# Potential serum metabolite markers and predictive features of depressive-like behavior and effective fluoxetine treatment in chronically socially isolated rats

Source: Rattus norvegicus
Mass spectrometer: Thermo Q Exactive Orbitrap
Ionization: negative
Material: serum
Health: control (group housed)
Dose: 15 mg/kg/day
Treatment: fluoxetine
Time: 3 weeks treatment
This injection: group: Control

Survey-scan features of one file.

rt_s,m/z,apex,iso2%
488,118.0173,9.6e3,-
492,101.0254,4.1e5,-
492,75.0089,2.8e5,-
492,464.3144,2.6e5,-
492,195.0516,8.6e4,-
492,315.0934,6.6e4,-
492,113.0006,2.5e4,-
492,111.0101,2.3e4,-
492,162.0207,1.7e4,-
495,635.2840,7.1e4,-
495,89.0161,5.7e4,-
495,188.9499,3.2e4,-
495,192.9294,2.9e4,-
495,127.0161,2.4e4,-
495,146.9244,2.2e4,-
499,852.5758,5.1e5,-
499,840.5764,2.0e5,-
499,143.0359,6.3e4,-
499,324.0724,5.4e4,-
499,276.0756,4.9e4,-
499,215.0679,2.5e4,-
499,144.9604,2.3e4,-
499,118.0060,1.8e4,-
502,238.0393,3.1e5,-
502,870.5863,1.5e5,-
502,812.5815,1.4e5,-
502,433.1137,1.1e5,-
502,798.5292,8.2e4,-
502,868.5692,5.1e4,-
505,816.5764,4.0e5,-
505,344.1349,3.4e5,-
505,544.2677,3.3e5,6
505,238.1299,2.5e5,-
505,310.0018,2.3e5,-
505,842.5560,1.7e5,-
505,184.0753,1.6e5,-
505,800.5450,1.6e5,-
505,742.5366,7.0e4,-
505,793.5391,3.5e4,-
505,160.0447,3.1e4,-
